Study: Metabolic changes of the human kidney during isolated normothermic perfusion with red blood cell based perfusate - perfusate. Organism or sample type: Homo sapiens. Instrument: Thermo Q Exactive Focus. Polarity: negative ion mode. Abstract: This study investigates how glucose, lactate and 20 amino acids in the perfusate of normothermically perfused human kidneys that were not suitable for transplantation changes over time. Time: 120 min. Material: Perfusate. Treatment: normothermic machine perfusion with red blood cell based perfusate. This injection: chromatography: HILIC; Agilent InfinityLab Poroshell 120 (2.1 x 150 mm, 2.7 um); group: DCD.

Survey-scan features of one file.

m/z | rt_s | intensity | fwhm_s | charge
96.977 | 1231 | 1.5e5 | 3 | -
209.934 | 1231 | 3.6e4 | 92 | -
232.925 | 1232 | 4.0e4 | 135 | -
125.900 | 1232 | 3.5e4 | 4 | -
304.079 | 1234 | 5.0e4 | 125 | -
140.986 | 1234 | 5.3e4 | 24 | -
119.000 | 1234 | 3.2e4 | 18 | -
76.970 | 1235 | 1.4e5 | 9 | -
364.056 | 1235 | 8.8e4 | 211 | -
144.975 | 1236 | 7.3e4 | 231 | -
254.371 | 1240 | 4.0e4 | 246 | -
125.900 | 1240 | 3.2e4 | 8 | -
96.977 | 1241 | 1.4e5 | 2 | -
76.970 | 1241 | 1.3e5 | 2 | -
125.900 | 1242 | 3.6e4 | 8 | -
208.935 | 1243 | 2.8e5 | 141 | -
119.070 | 1243 | 3.1e4 | 2 | -
210.932 | 1243 | 1.1e5 | 140 | -
96.977 | 1243 | 1.5e5 | 4 | -
153.992 | 1245 | 4.3e4 | 218 | -
96.977 | 1246 | 1.5e5 | 3 | -
125.900 | 1247 | 3.5e4 | 2 | -
125.900 | 1249 | 3.2e4 | 5 | -
308.060 | 1252 | 1.2e5 | 202 | -
96.977 | 1253 | 1.5e5 | 9 | -
76.970 | 1255 | 1.4e5 | 20 | -
125.900 | 1257 | 3.2e4 | 6 | -
577.136 | 1258 | 3.6e4 | 115 | -
143.916 | 1261 | 8.5e4 | 224 | -
76.970 | 1264 | 1.6e5 | 17 | -
96.977 | 1264 | 1.4e5 | 8 | -
240.871 | 1265 | 5.1e4 | 167 | -
96.977 | 1267 | 1.4e5 | 3 | -
162.893 | 1267 | 3.7e4 | 234 | -
188.966 | 1267 | 3.4e4 | 199 | -
140.986 | 1269 | 4.7e4 | 6 | -
96.977 | 1270 | 1.5e5 | 4 | -
96.977 | 1274 | 1.5e5 | 7 | -
140.986 | 1275 | 4.6e4 | 5 | -
370.061 | 1276 | 1.6e5 | 190 | -
125.900 | 1277 | 3.3e4 | 5 | -
234.872 | 1278 | 3.4e4 | 159 | -
140.986 | 1281 | 4.6e4 | 4 | -
76.970 | 1284 | 1.4e5 | 7 | -
96.977 | 1284 | 1.4e5 | 5 | -
125.900 | 1286 | 3.2e4 | 4 | -
237.871 | 1287 | 3.5e4 | 106 | -
96.977 | 1288 | 1.5e5 | 4 | -
238.870 | 1290 | 3.6e4 | 165 | -
76.970 | 1292 | 1.5e5 | 15 | -
140.986 | 1292 | 4.7e4 | 30 | -
468.030 | 1296 | 5.7e4 | 144 | 1
96.977 | 1300 | 1.4e5 | 13 | -
404.014 | 1303 | 5.7e4 | 133 | 1
76.970 | 1307 | 1.4e5 | 80 | -
171.831 | 1308 | 4.4e4 | 102 | -
257.939 | 1314 | 4.1e4 | 140 | -
336.898 | 1315 | 5.6e4 | 150 | -
98.967 | 1318 | 7.0e4 | 174 | -
96.977 | 1318 | 1.3e5 | 4 | -
174.956 | 1320 | 4.6e4 | 14 | -
111.020 | 1325 | 9.9e4 | 190 | -
174.956 | 1325 | 3.4e4 | 21 | -
96.977 | 1326 | 1.3e5 | 6 | -
163.008 | 1329 | 3.4e4 | 148 | -
96.977 | 1331 | 1.2e5 | 3 | -
96.977 | 1335 | 1.2e5 | 2 | -
324.052 | 1335 | 6.5e4 | 135 | -
114.934 | 1336 | 1.0e5 | 243 | -
96.977 | 1338 | 1.2e5 | 4 | -
214.135 | 1339 | 2.5e5 | 175 | -
167.837 | 1339 | 7.1e4 | 104 | -
125.900 | 1339 | 3.0e4 | 4 | -
96.977 | 1341 | 1.2e5 | 4 | -
140.986 | 1341 | 4.2e4 | 3 | -
322.055 | 1343 | 1.6e5 | 156 | -
248.080 | 1343 | 4.1e4 | 6 | -
125.900 | 1344 | 3.1e4 | 5 | -
297.153 | 1345 | 3.1e4 | 135 | -
96.977 | 1345 | 1.2e5 | 4 | -
192.078 | 1347 | 4.0e4 | 98 | -
96.977 | 1348 | 1.1e5 | 2 | -
117.929 | 1348 | 2.7e5 | 241 | -
199.170 | 1348 | 7.1e4 | 302 | -
134.080 | 1350 | 3.1e4 | 118 | -
311.168 | 1351 | 7.7e4 | 135 | -
257.240 | 1353 | 3.7e4 | 128 | -
282.252 | 1353 | 3.3e4 | 100 | -
248.973 | 1353 | 2.3e5 | 184 | -
178.963 | 1353 | 3.3e4 | 126 | -
194.093 | 1355 | 4.0e4 | 135 | -
132.868 | 1356 | 1.6e5 | 133 | -
349.074 | 1357 | 1.9e5 | 135 | -
205.160 | 1357 | 1.9e5 | 165 | -
175.124 | 1357 | 5.8e4 | 127 | -
131.061 | 1357 | 3.9e4 | 119 | -
198.954 | 1357 | 6.7e4 | 132 | -
129.092 | 1357 | 6.6e4 | 253 | -
215.138 | 1357 | 3.6e4 | 139 | -
134.973 | 1358 | 9.1e4 | 154 | -
176.984 | 1358 | 8.9e4 | 246 | -
140.986 | 1359 | 4.6e4 | 27 | -
194.856 | 1359 | 4.0e4 | 104 | -
276.932 | 1360 | 1.2e5 | 122 | -
172.088 | 1360 | 9.9e4 | 155 | -
96.977 | 1360 | 1.2e5 | 15 | -
119.061 | 1362 | 6.6e4 | 155 | -
196.853 | 1362 | 4.0e4 | 99 | -
125.900 | 1364 | 3.3e4 | 10 | -
221.104 | 1365 | 1.6e5 | 127 | -
319.152 | 1365 | 3.8e4 | 104 | -
394.868 | 1365 | 3.2e4 | 32 | -
206.163 | 1365 | 2.9e4 | 128 | -
123.022 | 1365 | 3.2e4 | 23 | -
235.120 | 1367 | 4.5e4 | 123 | -
213.186 | 1367 | 3.3e4 | 168 | -
214.047 | 1368 | 4.2e4 | 173 | -
159.075 | 1368 | 6.3e4 | 128 | -
148.096 | 1369 | 7.9e4 | 132 | -
164.091 | 1369 | 4.3e4 | 119 | -
209.130 | 1369 | 3.7e4 | 95 | -
96.977 | 1370 | 1.1e5 | 6 | -
126.905 | 1370 | 3.6e4 | 119 | -
141.067 | 1370 | 3.2e4 | 99 | -
160.954 | 1371 | 7.2e4 | 120 | -
140.986 | 1371 | 4.4e4 | 4 | -
275.935 | 1372 | 3.4e4 | 114 | -
116.010 | 1372 | 4.7e4 | 109 | -
150.112 | 1372 | 3.2e4 | 80 | -
227.202 | 1372 | 2.0e5 | 150 | -
158.956 | 1372 | 7.2e4 | 119 | -
258.921 | 1372 | 3.8e4 | 88 | -
298.913 | 1372 | 3.6e4 | 75 | -
151.051 | 1373 | 1.5e5 | 135 | -
84.009 | 1373 | 1.1e5 | 150 | -
339.200 | 1373 | 4.7e4 | 135 | -
96.977 | 1374 | 1.0e5 | 3 | -
96.986 | 1374 | 7.4e4 | 157 | -
145.077 | 1374 | 9.9e4 | 148 | -
206.942 | 1375 | 2.4e5 | 150 | -
101.061 | 1375 | 1.0e5 | 194 | -
118.927 | 1375 | 6.9e4 | 186 | -
136.892 | 1376 | 2.7e5 | 104 | -
253.217 | 1376 | 1.2e5 | 115 | -
83.033 | 1376 | 1.1e5 | 158 | -
325.184 | 1376 | 7.6e4 | 133 | -
316.890 | 1376 | 5.3e4 | 135 | -
150.075 | 1376 | 3.3e4 | 115 | -
134.865 | 1376 | 9.1e4 | 125 | -
281.249 | 1377 | 1.6e5 | 128 | -
269.249 | 1377 | 6.8e4 | 104 | -
160.935 | 1377 | 3.9e4 | 50 | -
187.107 | 1378 | 1.9e5 | 172 | 1
210.088 | 1378 | 1.3e5 | 108 | -
123.989 | 1378 | 6.6e4 | 225 | -
146.025 | 1378 | 5.5e4 | 150 | -
140.986 | 1378 | 4.7e4 | 8 | -
339.927 | 1378 | 3.3e4 | 98 | -
214.859 | 1378 | 3.0e4 | 59 | -
123.056 | 1378 | 2.2e5 | 141 | -
214.071 | 1378 | 2.1e5 | 220 | -
241.217 | 1378 | 1.1e5 | 135 | -
189.140 | 1378 | 9.1e4 | 135 | -
169.834 | 1378 | 8.0e4 | 108 | -
132.900 | 1378 | 5.6e4 | 90 | -
118.005 | 1378 | 3.9e4 | 183 | -
81.046 | 1379 | 1.1e5 | 108 | 1
135.895 | 1379 | 1.0e5 | 99 | -
86.000 | 1379 | 8.9e4 | 99 | -
270.088 | 1379 | 7.2e4 | 159 | -
180.078 | 1379 | 4.1e4 | 133 | -
161.072 | 1379 | 3.1e4 | 426 | -
216.854 | 1379 | 2.7e5 | 75 | -
161.913 | 1379 | 1.1e5 | 106 | -
243.899 | 1379 | 9.0e4 | 100 | -
137.072 | 1379 | 4.7e4 | 111 | -
293.176 | 1379 | 3.6e4 | 135 | -
217.854 | 1379 | 5.7e4 | 75 | -
228.205 | 1379 | 3.2e4 | 115 | -
146.966 | 1380 | 2.8e5 | 56 | -
136.863 | 1380 | 3.7e4 | 112 | -
101.981 | 1380 | 3.5e4 | 56 | -
96.977 | 1380 | 1.1e5 | 3 | -
161.108 | 1380 | 8.3e4 | 146 | -
357.937 | 1380 | 4.3e4 | 68 | -
245.895 | 1380 | 3.8e4 | 89 | -
371.055 | 1380 | 3.4e4 | 47 | -
96.977 | 1384 | 3.6e4 | 4 | -
96.977 | 1393 | 3.9e4 | 8 | -
322.055 | 1400 | 1.6e5 | 23 | -
324.052 | 1400 | 5.6e4 | 24 | 1
232.925 | 1405 | 1.9e5 | 2 | -
154.947 | 1405 | 8.1e4 | 2 | -
173.957 | 1405 | 7.9e4 | 2 | 1
364.056 | 1405 | 5.9e4 | 16 | 1
232.979 | 1405 | 5.1e4 | 2 | -
174.954 | 1405 | 4.8e4 | 2 | -
339.927 | 1405 | 3.1e4 | 17 | -
133.066 | 1405 | 1.2e5 | 12 | 1
123.902 | 1405 | 4.4e4 | 13 | -
81.046 | 1406 | 6.8e4 | 22 | -
96.977 | 1406 | 6.6e4 | 22 | -
135.093 | 1406 | 6.1e4 | 20 | 1
114.936 | 1406 | 3.8e4 | 7 | -
147.946 | 1406 | 2.9e4 | 14 | -
217.854 | 1407 | 1.7e5 | 11 | 1
114.934 | 1407 | 1.5e5 | 13 | -
118.927 | 1407 | 1.1e5 | 12 | -
214.859 | 1407 | 7.8e4 | 11 | -
160.935 | 1407 | 5.7e4 | 12 | -
316.890 | 1407 | 4.0e4 | 13 | 1
221.874 | 1407 | 3.1e4 | 12 | -
158.939 | 1407 | 5.3e4 | 13 | -
218.852 | 1407 | 4.2e4 | 11 | -
316.779 | 1407 | 2.9e4 | 7 | 1
404.014 | 1408 | 1.5e5 | 12 | 1
294.831 | 1408 | 1.2e5 | 11 | 1
118.933 | 1408 | 3.2e4 | 13 | -
394.868 | 1409 | 3.3e4 | 13 | -
83.025 | 1410 | 7.0e4 | 12 | -
192.911 | 1411 | 3.7e4 | 14 | -
272.883 | 1413 | 7.6e4 | 14 | -
187.051 | 1413 | 1.1e5 | 26 | -
76.970 | 1413 | 8.0e4 | 29 | -
196.903 | 1413 | 3.0e4 | 15 | -
305.082 | 1414 | 2.1e5 | 3 | 1
149.108 | 1414 | 2.0e5 | 24 | 1
219.175 | 1414 | 1.8e5 | 26 | 1
151.040 | 1414 | 1.8e5 | 2 | 1
229.051 | 1414 | 1.5e5 | 3 | 1
137.024 | 1414 | 1.2e5 | 3 | 1
135.895 | 1414 | 1.1e5 | 11 | -
109.041 | 1414 | 1.0e5 | 16 | -
87.045 | 1414 | 9.1e4 | 13 | -
138.013 | 1414 | 8.8e4 | 17 | -
123.056 | 1414 | 7.5e4 | 15 | -
152.035 | 1414 | 6.0e4 | 14 | -
132.900 | 1414 | 6.0e4 | 12 | -
197.061 | 1414 | 5.9e4 | 2 | -
357.937 | 1414 | 5.4e4 | 14 | 1
86.025 | 1414 | 5.1e4 | 3 | -
397.108 | 1414 | 4.8e4 | 3 | 1
118.030 | 1414 | 4.6e4 | 2 | -
289.087 | 1414 | 4.4e4 | 3 | 1
101.981 | 1414 | 4.3e4 | 13 | -
243.066 | 1414 | 3.9e4 | 2 | -
381.113 | 1414 | 3.9e4 | 3 | 1
227.071 | 1414 | 3.7e4 | 3 | -
149.061 | 1414 | 3.6e4 | 3 | -
106.041 | 1414 | 3.6e4 | 11 | -
123.989 | 1414 | 3.6e4 | 13 | -
137.892 | 1414 | 3.0e4 | 12 | -
136.040 | 1414 | 3.0e4 | 2 | -
155.046 | 1414 | 2.9e4 | 17 | -
86.000 | 1414 | 1.3e5 | 12 | -
201.906 | 1414 | 1.2e5 | 11 | -
162.914 | 1414 | 1.2e5 | 4 | -
257.939 | 1414 | 8.4e4 | 4 | -
159.919 | 1414 | 4.9e4 | 4 | -
434.052 | 1414 | 4.6e4 | 4 | -
247.990 | 1414 | 3.3e4 | 13 | -
259.936 | 1414 | 2.9e4 | 3 | -
115.921 | 1415 | 5.5e4 | 4 | -
124.984 | 1416 | 1.5e5 | 4 | -
105.989 | 1416 | 1.0e5 | 2 | -
111.020 | 1416 | 1.0e5 | 3 | -
284.958 | 1416 | 7.8e4 | 3 | -
243.899 | 1416 | 7.5e4 | 4 | -
244.897 | 1416 | 4.6e4 | 3 | -
281.983 | 1416 | 4.3e4 | 4 | -
248.894 | 1416 | 4.1e4 | 3 | -
248.973 | 1419 | 2.3e5 | 2 | -
248.894 | 1419 | 6.0e4 | 2 | -
243.899 | 1419 | 5.7e4 | 3 | -
172.958 | 1419 | 3.0e4 | 3 | -
248.973 | 1424 | 2.5e5 | 3 | -
161.914 | 1424 | 3.5e4 | 3 | -
243.899 | 1425 | 2.8e5 | 3 | -
212.075 | 1425 | 2.2e5 | 4 | 1
245.895 | 1425 | 1.1e5 | 3 | 1
255.233 | 1425 | 8.5e4 | 3 | 1
244.897 | 1425 | 7.6e4 | 3 | 1
146.966 | 1425 | 7.6e4 | 5 | -
349.074 | 1425 | 6.3e4 | 4 | 1
346.099 | 1425 | 5.5e4 | 4 | 1
283.264 | 1425 | 4.1e4 | 4 | 1
155.002 | 1425 | 1.2e5 | 5 | -
243.899 | 1435 | 2.4e5 | 2 | -
248.973 | 1435 | 1.6e5 | 2 | 1
245.895 | 1435 | 9.4e4 | 2 | -
244.897 | 1435 | 5.8e4 | 2 | 1
243.899 | 1464 | 1.9e5 | 2 | -
212.075 | 1464 | 1.6e5 | 2 | 1
248.973 | 1464 | 1.0e5 | 2 | -
245.895 | 1464 | 7.3e4 | 2 | -
244.897 | 1464 | 5.0e4 | 2 | -
283.264 | 1464 | 3.1e4 | 2 | 1
255.233 | 1465 | 5.4e4 | 3 | 1
155.002 | 1467 | 4.0e4 | 2 | -
